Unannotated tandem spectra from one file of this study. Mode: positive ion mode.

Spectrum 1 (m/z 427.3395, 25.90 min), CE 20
mz,intensity
427.339,100
288.922,2
178.229,2
81.885,2
134.023,2
386.183,2
396.159,2
140.835,1
82.933,1
103.105,1
51.000,1
64.003,1
192.906,1
97.907,1

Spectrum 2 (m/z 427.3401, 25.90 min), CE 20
mz,intensity
427.340,100
178.225,8
153.897,2
313.926,2
114.002,2

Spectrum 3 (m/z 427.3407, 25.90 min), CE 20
mz,intensity
427.340,100
343.160,1
94.909,1
275.974,1
53.009,1
384.355,1
285.962,1
320.115,1
361.013,1
106.014,1
116.974,1
228.985,1
203.235,1
127.963,1
65.944,1
94.953,1
101.091,1
67.078,1
82.000,1
66.919,1

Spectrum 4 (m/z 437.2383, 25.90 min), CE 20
mz,intensity
437.236,100
432.047,5
138.155,5
71.065,5
117.095,5
252.902,5
81.923,5
413.943,5
78.094,4
115.870,4
169.072,4
218.059,3
50.034,3
181.925,3

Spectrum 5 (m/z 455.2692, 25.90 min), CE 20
mz,intensity
315.149,100
455.269,76
333.159,32
297.138,25
338.165,10
90.977,7
251.900,6
343.144,5
269.910,4
238.908,4
220.934,4
356.175,3
250.902,3
348.827,3
386.864,3
391.799,3
264.041,3
170.085,3
136.966,3
305.750,2
151.110,2
173.966,2

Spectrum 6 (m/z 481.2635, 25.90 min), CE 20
mz,intensity
481.263,100
178.226,10
89.060,3
459.661,3
177.027,3
132.167,3
101.981,3
358.009,3
424.029,3
175.120,2
295.051,2
262.762,2
271.264,2
453.521,2
188.113,2
239.822,2
320.037,2
73.931,1

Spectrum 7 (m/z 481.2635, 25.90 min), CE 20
mz,intensity
481.263,100
178.224,4
456.694,3
379.953,2
380.718,2
315.146,2
401.424,2
354.982,2
402.312,2
138.022,2
129.936,2
259.958,2
101.907,2
138.867,2
52.972,2
377.845,2
171.995,1

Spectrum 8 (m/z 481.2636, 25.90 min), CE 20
mz,intensity
481.263,100
124.981,2
431.034,2
429.981,2
227.191,2
396.828,2
381.896,2
93.004,2
134.899,2
166.897,2
112.006,1
129.921,1

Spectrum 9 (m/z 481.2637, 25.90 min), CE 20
mz,intensity
481.263,100
246.945,2
459.495,2
234.807,2
439.782,2
190.857,2
448.963,2
156.815,2
127.069,1

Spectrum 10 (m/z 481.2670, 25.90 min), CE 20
mz,intensity
481.263,100
396.073,5
268.896,4
230.285,4
289.742,4
358.415,4
306.910,3
393.413,3
140.891,3
461.712,2
151.913,2

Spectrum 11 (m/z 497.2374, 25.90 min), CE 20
mz,intensity
497.237,100
178.227,4
283.176,3
284.178,2
313.871,2
98.041,2
295.962,2
111.846,2
377.383,2
339.139,2
158.070,1
163.004,1
55.906,1
54.071,1
315.026,1
111.894,1
192.950,1

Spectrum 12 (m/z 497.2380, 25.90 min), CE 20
mz,intensity
497.237,100
89.060,5
178.227,4
133.086,4
283.176,3
193.871,3
280.894,3
270.976,2
206.187,2
143.112,2

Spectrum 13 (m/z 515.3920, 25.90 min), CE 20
mz,intensity
515.393,100
178.213,2
381.654,1
96.005,1
211.154,1
494.413,1
412.784,1
341.885,1
53.937,1
173.848,1
467.071,1
134.128,1
473.782,1
439.284,1

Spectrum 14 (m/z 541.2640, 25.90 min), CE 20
mz,intensity
541.263,100
89.060,3
177.112,2
358.768,2
327.202,2
265.873,2
405.904,2
192.047,2
258.043,2
157.174,2
94.013,2
285.965,2
103.897,2
79.071,1
158.013,1
271.231,1
58.029,1
427.047,1

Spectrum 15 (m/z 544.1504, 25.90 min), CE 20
mz,intensity
480.106,100
462.097,22
503.123,16
178.227,11
463.421,6
201.079,6
397.295,6
377.872,6
295.111,6
72.909,6
142.012,5
250.201,5
460.990,5
506.989,5
62.024,5
62.928,4
70.999,4
58.960,3
116.049,3

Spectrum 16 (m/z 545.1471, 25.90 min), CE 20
mz,intensity
481.106,100
499.116,34
463.096,17
504.123,11
522.133,5
272.863,5
529.576,5
447.534,5
177.115,5
483.669,4
480.107,4
370.290,4
338.021,4
378.201,4
426.462,4
335.253,4
287.917,4
77.955,3
50.929,3
111.148,2

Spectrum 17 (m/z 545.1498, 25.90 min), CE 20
mz,intensity
481.106,100
499.115,31
504.122,18
463.096,17
480.107,10
522.131,6
159.117,3
516.213,3
377.031,3
494.256,3
525.411,3
495.123,3
464.089,3
100.918,3
141.128,3
332.258,3
393.316,2
351.704,2
350.172,2

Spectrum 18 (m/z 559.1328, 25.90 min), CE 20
mz,intensity
559.132,100
498.688,5
80.948,5
348.715,5
189.062,5
411.171,5
349.907,5
387.111,5
372.316,5
534.541,4
383.874,4
413.440,4
62.964,4
312.256,4
503.867,4
50.055,4
543.944,3
508.582,3
361.352,3
95.869,3

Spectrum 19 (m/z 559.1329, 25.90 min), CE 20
mz,intensity
559.132,100
88.099,5
410.982,5
70.056,5
80.948,4
295.929,4
401.145,4
157.122,3
153.919,3
58.970,3
332.725,3

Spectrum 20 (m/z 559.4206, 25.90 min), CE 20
mz,intensity
559.420,100
369.866,5
536.237,5
109.882,4
266.285,4
437.911,4
297.327,4
380.208,4
270.738,4
129.930,4
83.100,4
488.784,3
189.174,3
330.075,3
78.986,3
377.240,2
342.366,2

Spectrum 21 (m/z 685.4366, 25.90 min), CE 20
mz,intensity
685.437,100
133.086,10
313.114,5
89.060,5
458.364,5
327.769,5
117.091,5
440.818,5
446.478,5
466.148,5
659.360,5
274.327,5
358.144,5
176.049,5
385.896,5
336.769,5
154.129,4
313.990,4

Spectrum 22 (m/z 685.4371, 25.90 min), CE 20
mz,intensity
685.437,100
133.086,9
514.615,6
339.315,5
261.189,5
89.060,5
404.452,5
74.914,5
111.971,5
122.899,5
138.050,5
504.606,5
650.321,5
407.066,5
262.960,5
498.906,5
544.174,5
424.652,5
301.273,5
271.794,4
63.069,4
552.392,3

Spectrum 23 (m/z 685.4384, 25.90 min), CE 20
mz,intensity
685.437,100
57.070,7
357.290,7
440.499,6
601.135,6
98.046,6
594.639,6
176.108,6
218.840,6
280.333,5

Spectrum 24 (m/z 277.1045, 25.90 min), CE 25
mz,intensity
277.104,100
212.977,19
235.994,18
230.989,11
80.948,8
173.078,8
271.874,8
246.954,7
54.905,6
90.977,6
247.082,6
103.015,3

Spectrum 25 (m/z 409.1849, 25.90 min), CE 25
mz,intensity
409.184,100
80.948,9
90.977,6
107.967,3
344.797,3
334.811,2
184.889,2
398.102,2
313.774,2
319.976,2
319.900,2
161.068,2
362.812,2
351.000,2
190.882,1
125.062,1
83.085,1
77.976,1
92.000,1

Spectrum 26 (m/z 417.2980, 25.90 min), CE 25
mz,intensity
417.297,100
228.998,12
230.993,6
268.000,3
184.889,3
80.948,2
335.947,2
236.846,2
203.213,2
380.974,2
381.804,1

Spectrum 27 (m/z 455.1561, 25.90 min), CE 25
mz,intensity
151.076,100
279.158,8

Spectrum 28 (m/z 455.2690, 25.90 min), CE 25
mz,intensity
315.148,100
333.159,42
297.138,27
338.164,17
455.270,15
203.023,11
90.977,7
80.948,6
251.898,5
269.910,4
315.170,4
185.013,4
221.033,3
356.175,3
238.907,3
107.967,3
405.355,3
398.081,3
362.080,3
264.966,3
308.803,3
88.014,3

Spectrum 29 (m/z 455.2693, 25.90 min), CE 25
mz,intensity
315.148,100
333.159,34
297.138,19
338.165,14
455.270,13
203.023,11
90.977,6
251.899,6
185.012,3
356.174,3
233.889,3
274.916,3
80.948,3
250.902,3
221.033,3
220.934,3
260.889,2
239.905,2
248.750,2
107.040,2
246.859,2

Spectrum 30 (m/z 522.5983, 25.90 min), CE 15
mz,intensity
522.598,100

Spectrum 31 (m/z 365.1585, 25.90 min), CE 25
mz,intensity
365.158,100
178.226,6
80.948,2
309.748,2
90.977,2
82.945,2
189.191,2
73.082,2
273.853,2
285.703,2
232.740,2
356.426,1
323.897,1
53.942,1
179.143,1
84.945,1
322.664,1
190.888,1

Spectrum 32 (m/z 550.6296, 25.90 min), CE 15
mz,intensity
550.629,100

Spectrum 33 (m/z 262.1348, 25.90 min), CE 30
mz,intensity
262.135,100
84.960,1

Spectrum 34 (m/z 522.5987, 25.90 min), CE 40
mz,intensity
522.598,100
270.316,2
298.348,2
80.948,2
90.977,1
109.954,1
213.136,1
184.889,1
505.099,1
93.050,1
343.861,1
190.003,1

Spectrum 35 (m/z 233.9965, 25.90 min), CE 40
mz,intensity
210.980,100
175.004,60
98.060,32
192.970,16
233.996,11
228.991,10
126.982,10
198.020,7
193.014,5
70.065,4
93.901,4
80.948,3
117.982,3
79.997,3
148.099,3
175.132,3
140.002,3
144.993,3
130.116,3

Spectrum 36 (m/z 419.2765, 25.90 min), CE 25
mz,intensity
419.277,100
419.225,3

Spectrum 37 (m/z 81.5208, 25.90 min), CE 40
mz,intensity
56.965,100
79.018,5
54.034,3

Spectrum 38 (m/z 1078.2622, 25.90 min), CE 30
mz,intensity
1078.262,100
114.067,6
361.021,6
91.051,6
357.063,5
356.066,4
285.004,4
286.985,4
355.065,3
301.054,3
299.057,3
360.024,3
359.024,3
287.002,3
362.021,3
358.064,3
286.004,2
167.049,2
300.057,2
73.040,2
363.020,2
225.038,2

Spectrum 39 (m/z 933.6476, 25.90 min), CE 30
mz,intensity
286.986,100
933.646,77
287.990,14
283.015,10
283.259,8
288.991,6
304.997,5
333.199,4
268.975,4
87.039,4
328.013,3
653.472,2
651.456,2

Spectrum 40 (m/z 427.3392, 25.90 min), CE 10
mz,intensity
427.339,100
315.180,1
411.310,1
271.154,1

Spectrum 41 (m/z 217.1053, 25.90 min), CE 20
mz,intensity
217.105,100

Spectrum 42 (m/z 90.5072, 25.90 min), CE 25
mz,intensity
88.005,100
57.935,21
56.965,9
84.946,7
78.999,5
74.938,5
77.013,3
72.081,2

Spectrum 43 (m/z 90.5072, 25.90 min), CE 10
mz,intensity
88.005,100
78.999,5

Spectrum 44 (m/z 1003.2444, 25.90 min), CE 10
mz,intensity
1003.243,100
373.095,9
371.097,7
372.098,6
447.114,6
374.095,4
431.083,3
448.115,3
446.117,3
445.116,3
505.103,3
357.063,2
432.083,2
430.086,2
375.093,2
449.112,2
355.066,2
506.102,2
429.085,2
507.101,1
356.066,1
504.104,1

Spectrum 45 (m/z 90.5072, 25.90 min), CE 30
mz,intensity
57.935,100
56.965,34
84.946,13
74.938,12
72.081,6
75.936,5
86.018,4
55.042,4
72.045,4
73.048,3
65.039,3
88.005,2

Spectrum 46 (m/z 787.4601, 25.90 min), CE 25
mz,intensity
787.460,100
184.073,74
311.294,12
89.059,7
133.085,6
264.268,5
283.263,4
185.076,3
312.297,3
284.266,2
136.047,2
87.043,2
71.085,2

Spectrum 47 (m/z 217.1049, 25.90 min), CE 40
mz,intensity
217.105,100
80.948,26
74.096,4
152.939,3
175.954,2
93.901,2
193.999,1
170.949,1
84.081,1
193.965,1
178.226,1
114.066,1

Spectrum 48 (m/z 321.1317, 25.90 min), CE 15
mz,intensity
321.132,100
274.856,2
297.872,2
277.096,2
184.889,1
252.877,1
275.854,1
298.871,1
256.845,1
90.977,1

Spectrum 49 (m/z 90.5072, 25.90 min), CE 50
mz,intensity
57.935,100
74.938,6
75.945,2

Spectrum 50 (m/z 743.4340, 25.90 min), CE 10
mz,intensity
743.433,100
133.085,1
178.230,1
89.059,1

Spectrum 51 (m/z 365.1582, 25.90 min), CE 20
mz,intensity
365.158,100
232.929,2
80.948,2
342.801,2
90.977,2
220.935,2
214.918,1

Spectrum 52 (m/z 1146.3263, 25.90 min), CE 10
mz,intensity
371.100,100
355.069,47
445.119,44
429.088,35
372.101,16
299.061,9
503.107,9
446.120,8
297.082,7
356.069,7
430.088,7
223.063,6
281.050,5
295.102,5
519.138,5
221.083,5
239.094,4
369.121,3
373.079,2
504.108,2

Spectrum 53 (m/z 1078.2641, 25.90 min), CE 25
mz,intensity
1078.262,100
357.063,8
356.066,5
361.021,5
355.065,5
358.063,4
359.024,4
360.024,3
91.051,3
301.054,3
299.057,3
362.022,3
285.005,2
359.061,2
300.058,2
287.002,2
286.985,2
167.050,2
73.041,1
431.082,1
286.005,1
302.055,1

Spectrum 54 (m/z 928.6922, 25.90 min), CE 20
mz,intensity
227.198,100
228.201,5
271.224,3

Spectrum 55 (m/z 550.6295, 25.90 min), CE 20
mz,intensity
550.629,100
495.266,2

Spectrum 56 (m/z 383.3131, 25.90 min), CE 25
mz,intensity
383.312,100
360.029,2
361.026,1
327.078,1
81.069,1
336.894,1
342.017,1
57.069,1

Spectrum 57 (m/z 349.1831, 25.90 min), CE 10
mz,intensity
349.183,100

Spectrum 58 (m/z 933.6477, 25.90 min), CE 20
mz,intensity
933.644,100
286.986,31
283.015,9
283.259,6
287.990,4
87.039,3
673.516,2
228.200,2
288.991,2
227.196,2
627.532,1
628.536,1
133.081,1
89.054,1
284.262,1
651.532,1
328.013,1
304.997,1
229.202,1
341.302,1

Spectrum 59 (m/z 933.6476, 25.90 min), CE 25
mz,intensity
286.986,100
933.645,88
283.015,17
287.990,15
283.259,13
87.039,8
288.991,6
304.997,4
673.516,3
228.199,3
333.200,3
284.262,2
227.196,2
328.013,2
268.975,2

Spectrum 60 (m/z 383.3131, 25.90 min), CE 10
mz,intensity
383.312,100
360.029,2
361.026,1
342.018,1

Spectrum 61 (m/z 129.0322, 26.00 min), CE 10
mz,intensity
105.980,100
116.972,60
111.055,59
86.096,59
99.079,52
86.060,50
102.900,46
83.086,26
89.047,26

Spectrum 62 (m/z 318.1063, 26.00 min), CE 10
mz,intensity
318.106,100
276.879,45
295.090,28
294.910,19
276.899,19
178.227,12
294.835,11
253.863,10
253.899,9
254.895,8
233.023,7
277.878,6
276.823,5
295.909,4
295.832,4
277.080,4
272.905,4
68.987,4
153.067,4
268.853,4
53.925,4
107.135,3

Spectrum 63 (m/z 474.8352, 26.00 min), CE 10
mz,intensity
474.834,100
451.109,16
433.099,13
362.887,11
344.876,10
457.354,5
324.893,5
434.148,5
434.100,4
248.855,4
235.925,4
237.220,4
82.065,4
460.362,3
455.683,3
79.043,2

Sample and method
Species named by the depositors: Homo sapiens
Title: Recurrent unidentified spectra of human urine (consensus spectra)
